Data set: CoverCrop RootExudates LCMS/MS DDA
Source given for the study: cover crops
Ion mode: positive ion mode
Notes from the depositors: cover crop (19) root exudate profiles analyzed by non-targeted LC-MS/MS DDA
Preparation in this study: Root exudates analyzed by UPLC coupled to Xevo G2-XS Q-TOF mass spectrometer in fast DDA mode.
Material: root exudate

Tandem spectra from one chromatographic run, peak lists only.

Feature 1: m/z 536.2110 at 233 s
Mass	rel_int
536.2058	593
518.2620	582
482.1160	1000
429.1226	505
400.1559	516
287.2087	505
217.1496	791
215.1110	473
196.1782	758
127.0722	637

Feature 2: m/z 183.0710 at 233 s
Mass	rel_int
168.0825	539
167.0805	548
156.0878	1000
155.0508	661
140.0526	699
127.0560	409
101.1071	504
97.9758	440
97.9684	919
93.0410	739

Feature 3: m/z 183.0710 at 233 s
Mass	rel_int
168.0911	452
167.0735	1000
167.0563	530
154.0705	326
124.8927	326
100.9649	701
100.9272	357
98.9747	310
97.9679	626
79.0612	473

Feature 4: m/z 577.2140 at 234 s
Mass	rel_int
559.2151	525
483.2214	513
471.2920	600
420.0490	1000
397.1001	737
335.1020	475
299.1683	712
268.0923	537
266.1235	487
213.1340	450

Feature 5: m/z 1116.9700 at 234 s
Mass	rel_int
1115.4296	621
1114.4514	586
1111.2494	621
1099.5574	621
1097.9193	689
1070.7850	569
842.4426	672
632.8017	621
501.1516	1000
419.0946	638

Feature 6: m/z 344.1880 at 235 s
Mass	rel_int
226.8780	77
206.0579	58
189.1256	181
185.1662	44
128.1155	64
128.1085	52
126.0938	1000
84.0885	43
84.0815	151
69.0640	54

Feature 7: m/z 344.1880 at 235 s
Mass	rel_int
279.2070	110
261.0446	123
238.0709	88
185.1659	99
151.1201	136
127.0925	167
126.0929	1000
112.0814	93
86.0970	201
84.0799	343

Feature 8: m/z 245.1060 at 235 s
Mass	rel_int
200.0006	480
197.0340	109
194.0508	223
193.0498	1000
184.0836	103
178.0237	125
172.0003	562
145.0359	117
133.0301	125
57.0716	101

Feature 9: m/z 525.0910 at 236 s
Mass	rel_int
485.0886	208
413.0726	198
398.7550	203
355.0816	203
333.0719	1000
333.0590	539
282.0924	198
213.1221	223
189.0339	594
189.0240	556

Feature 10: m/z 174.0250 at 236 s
Mass	rel_int
146.0641	89
144.0653	145
133.0294	1000
133.0227	246
132.0645	107
131.0920	99
105.0719	94
105.0373	103
91.0610	130
77.0425	203

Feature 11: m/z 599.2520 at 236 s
Mass	rel_int
599.2589	1000
482.8948	137
455.1403	100
441.1798	139
418.7176	95
402.1335	140
401.2036	182
341.2614	113
265.0113	100
243.1151	86

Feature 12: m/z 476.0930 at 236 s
Mass	rel_int
327.0993	88
198.1382	122
198.1256	121
193.0445	106
140.0349	527
123.0324	138
122.0239	1000
109.0303	96
97.0333	145
94.0302	198

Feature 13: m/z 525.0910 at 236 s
Mass	rel_int
463.0926	310
393.0663	190
385.0870	250
333.0710	1000
333.0546	360
186.1038	190
140.0432	295
114.0972	210
108.9992	260
95.0919	260

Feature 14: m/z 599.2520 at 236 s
Mass	rel_int
555.2819	656
514.2986	531
467.1746	1000
451.0364	938
361.1951	672
214.1226	766
183.0822	516
173.1058	562
145.0574	594
129.0211	766

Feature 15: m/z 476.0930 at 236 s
Mass	rel_int
301.1144	175
279.0988	124
279.0847	84
266.0702	148
193.0421	81
153.1156	138
140.0309	139
127.0464	122
125.0755	74
122.0255	1000

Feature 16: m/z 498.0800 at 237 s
Mass	rel_int
480.1741	479
437.2913	500
362.1499	1000
337.1823	468
306.0547	936
272.1801	500
214.1320	415
162.0271	542
133.0888	755
128.0982	500

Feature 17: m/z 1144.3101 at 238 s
Mass	rel_int
1144.2964	1000
1140.7719	59
1140.6115	44
1122.1727	57
1115.6335	53
1090.4797	43
900.7748	57
668.2078	41
634.2323	57
187.0741	81

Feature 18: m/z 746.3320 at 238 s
Mass	rel_int
600.2852	230
599.2878	1000
572.2957	57
571.2982	80
487.2029	177
486.2054	345
486.1904	128
372.1547	126
259.0716	66
228.1351	73

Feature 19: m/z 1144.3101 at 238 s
Mass	rel_int
1141.8402	1000
1141.7590	500
1138.9482	467
1130.4702	500
1099.9058	558
1097.7931	350
1085.9261	300
1081.7888	375
603.9089	383
447.1969	300

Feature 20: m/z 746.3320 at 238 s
Mass	rel_int
729.3339	52
600.2866	280
599.2885	1000
571.2914	146
487.2122	166
486.2044	397
441.1882	100
259.0756	145
228.1350	59
173.0692	61

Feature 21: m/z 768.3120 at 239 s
Mass	rel_int
768.3219	1000
763.0954	31
705.3524	26
705.3284	43
704.3319	140
704.3029	57
475.0231	27
457.1208	26
382.0864	31
232.1613	29

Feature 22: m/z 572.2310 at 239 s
Mass	rel_int
554.2609	558
529.3088	757
424.2973	681
278.1053	887
232.1547	535
214.1379	500
177.0615	1000
177.0514	845
147.0495	704
147.0398	497

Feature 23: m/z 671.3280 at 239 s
Mass	rel_int
657.7701	1000
654.4630	755
624.2489	734
583.2905	714
503.1979	775
461.0464	959
422.2341	755
363.1355	775
212.0907	938
177.0506	775

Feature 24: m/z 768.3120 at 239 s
Mass	rel_int
768.3207	1000
705.3326	57
704.3321	196
704.0933	77
675.1533	33
642.6522	34
555.2275	43
355.1454	72
268.1255	42
254.1583	45

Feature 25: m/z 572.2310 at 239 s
Mass	rel_int
520.7534	359
490.1970	335
473.2922	359
232.1554	545
178.1269	784
177.0635	1000
177.0504	964
148.0495	359
147.0533	456
147.0436	879

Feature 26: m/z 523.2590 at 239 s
Mass	rel_int
505.2433	888
435.7531	629
393.1923	639
362.2211	499
238.0235	780
213.1578	758
213.1272	1000
213.1189	554
199.0971	466
197.1404	466

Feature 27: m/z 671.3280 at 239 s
Mass	rel_int
654.4089	968
653.4087	725
635.3879	725
612.2184	661
566.1489	984
545.1519	1000
506.6933	758
375.1802	693
356.1292	677
138.0933	839

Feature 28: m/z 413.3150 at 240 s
Mass	rel_int
395.3326	566
395.2469	436
378.3096	704
367.1140	436
322.2577	501
284.2193	461
265.2420	632
265.2287	1000
167.1100	399
114.0896	965

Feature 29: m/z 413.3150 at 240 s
Mass	rel_int
396.3091	915
304.1907	593
283.2460	685
213.1888	456
167.1128	695
166.1220	432
120.0397	441
119.0568	449
114.0916	1000
100.1120	814

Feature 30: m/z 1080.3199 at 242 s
Mass	rel_int
1072.7816	585
1072.2932	882
1071.7939	985
1071.3333	963
1066.8007	336
1065.8156	1000
1058.3079	492
959.2675	351
348.2195	358
314.0906	306

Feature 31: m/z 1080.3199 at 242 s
Mass	rel_int
1078.4255	431
1072.7765	525
1071.7941	1000
1071.2888	441
1048.7958	541
1021.2831	752
997.1583	431
973.9283	421
912.6243	411
782.2937	491

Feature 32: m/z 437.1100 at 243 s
Mass	rel_int
420.1277	361
419.1288	779
397.2016	353
360.1156	648
340.2419	369
307.0753	1000
296.1161	353
253.1513	353
177.1337	361
123.0866	418

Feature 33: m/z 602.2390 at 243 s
Mass	rel_int
585.2469	468
473.1348	633
417.1604	1000
309.0997	507
177.0637	629
177.0515	853
172.1375	532
146.0408	606
132.0723	958
112.1142	871

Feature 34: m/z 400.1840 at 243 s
Mass	rel_int
384.1262	600
359.1870	1000
326.1163	520
323.1597	586
312.1733	493
262.1511	573
193.0587	646
190.1255	747
135.1015	800
112.1144	987

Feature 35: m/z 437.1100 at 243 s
Mass	rel_int
419.1674	386
347.2327	289
307.0746	1000
290.0538	404
267.1327	331
230.0781	458
207.0669	301
199.1423	307
152.0742	331
107.0884	386

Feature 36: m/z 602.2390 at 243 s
Mass	rel_int
602.2358	1000
584.2454	197
557.2773	225
461.1420	190
417.1537	307
362.6541	215
232.1577	229
214.1542	204
177.0620	332
177.0533	719

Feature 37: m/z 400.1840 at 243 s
Mass	rel_int
383.2026	409
382.2037	1000
360.1795	581
355.2859	514
292.0717	390
281.0852	419
228.1653	708
191.1096	600
114.0947	378
93.0699	581

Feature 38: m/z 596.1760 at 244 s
Mass	rel_int
580.4092	595
450.1390	1000
449.1259	233
448.1254	173
353.0748	223
340.2522	189
328.1102	233
287.0886	180
286.0812	614
285.0765	396

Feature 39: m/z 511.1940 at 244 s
Mass	rel_int
470.0707	1000
333.2595	534
332.2508	773
312.1828	614
300.0775	500
293.0959	750
213.1263	557
171.1076	602
132.1103	602
127.0437	500

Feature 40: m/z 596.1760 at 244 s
Mass	rel_int
580.4340	418
580.4028	1000
579.4167	308
453.3370	379
451.1384	230
450.1408	938
450.1276	449
448.1285	553
286.0742	280
213.1277	670

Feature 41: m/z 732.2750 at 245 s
Mass	rel_int
732.2802	1000
715.2585	77
714.2850	103
701.1841	73
572.3388	77
483.1272	91
482.1540	73
323.0875	171
230.0726	66
196.1315	69

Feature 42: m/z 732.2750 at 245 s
Mass	rel_int
732.2844	1000
723.8331	74
714.2730	74
603.2820	39
567.3076	45
455.1464	55
323.0867	74
271.0939	48
237.0535	45
225.0807	45

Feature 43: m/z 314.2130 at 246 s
Mass	rel_int
275.0583	51
268.1408	65
254.1534	46
170.1520	57
156.1466	92
138.9980	50
131.1210	51
129.0701	66
114.0992	156
114.0909	1000

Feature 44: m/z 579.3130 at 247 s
Mass	rel_int
522.6673	369
522.0673	390
475.0068	305
436.1022	358
433.1295	347
429.0921	1000
426.1625	337
398.1505	674
296.0709	316
174.0759	305

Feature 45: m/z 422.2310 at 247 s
Mass	rel_int
362.1554	1000
317.0955	653
240.0752	683
228.0688	622
193.1380	546
180.0912	592
178.0558	683
159.1168	804
112.1114	850
109.1041	896

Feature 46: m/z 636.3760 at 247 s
Mass	rel_int
593.4072	804
473.2070	1000
446.1179	857
415.1386	625
367.1813	643
278.1334	929
272.9547	768
235.1447	607
210.0945	643
199.0733	714

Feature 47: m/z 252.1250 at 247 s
Mass	rel_int
234.1918	47
153.0521	89
130.0752	112
128.0782	44
127.0738	1000
111.0828	43
107.0536	41
93.0702	43
85.0529	171

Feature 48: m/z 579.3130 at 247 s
Mass	rel_int
579.3165	1000
521.2525	188
490.5129	170
415.1518	188
375.6956	197
313.0829	179
215.1351	193
196.1066	344
175.1140	206
166.0481	202

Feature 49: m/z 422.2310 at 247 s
Mass	rel_int
414.2981	646
404.3367	595
342.1616	494
284.0508	494
265.0874	620
210.0481	658
197.0678	1000
191.0489	455
147.1214	747
140.1351	481

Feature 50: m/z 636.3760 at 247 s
Mass	rel_int
636.3759	1000
600.2809	157
600.1005	84
555.1208	90
534.6619	109
457.0780	90
403.1183	84
329.0809	111
247.0837	94
167.0671	92

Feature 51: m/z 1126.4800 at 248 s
Mass	rel_int
1108.2614	489
1101.8881	467
1096.0221	643
1090.7446	467
1090.3547	611
1088.3601	422
1072.0131	544
1066.3557	578
1055.4171	566
1050.4327	1000

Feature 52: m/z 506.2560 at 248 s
Mass	rel_int
490.2118	213
471.3559	245
453.3577	240
407.3107	389
407.2972	1000
389.1451	266
383.0925	194
326.1511	301
322.0721	217
238.1204	323

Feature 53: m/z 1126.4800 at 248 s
Mass	rel_int
1122.0670	727
1082.3951	727
1069.7560	1000
1056.0718	582
1050.1464	745
1041.6605	909
1014.7310	709
920.7526	891
764.2731	564
202.0349	654

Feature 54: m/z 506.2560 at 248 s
Mass	rel_int
433.1970	162
408.2089	189
407.2963	1000
397.1069	137
319.2501	129
303.1621	118
239.1042	115
238.1041	131
227.0345	178
70.0703	134

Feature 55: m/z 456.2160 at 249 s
Mass	rel_int
300.2058	267
299.2112	268
299.2003	1000
287.1964	324
282.1901	251
281.1930	296
219.1464	242
205.1306	229
205.1191	552
191.1061	273

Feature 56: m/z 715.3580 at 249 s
Mass	rel_int
715.3678	1000
698.2493	36
697.2058	47
612.2336	86
604.7277	109
556.4114	58
503.2318	34
489.3272	37
387.7690	67
121.0390	42

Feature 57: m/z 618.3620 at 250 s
Mass	rel_int
600.8611	706
554.2814	431
543.8582	752
462.1889	422
313.0841	1000
239.0742	605
232.1615	385
175.1060	367
133.1051	605
112.1129	477

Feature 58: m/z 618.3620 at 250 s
Mass	rel_int
600.2459	582
518.7908	479
494.6865	459
492.2412	745
481.2397	1000
437.1286	765
434.7688	694
363.0501	582
356.1014	592
160.0676	479

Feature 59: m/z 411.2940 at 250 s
Mass	rel_int
339.6857	127
312.2140	194
303.6985	131
283.0961	104
268.2257	110
183.1044	544
151.0438	167
127.0666	110
112.1122	1000
100.1152	177

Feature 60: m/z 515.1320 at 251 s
Mass	rel_int
497.1163	75
273.1110	134
272.1084	134
257.1662	68
243.0510	110
151.0373	72
137.0639	79
109.0379	151
109.0292	1000
81.0384	168
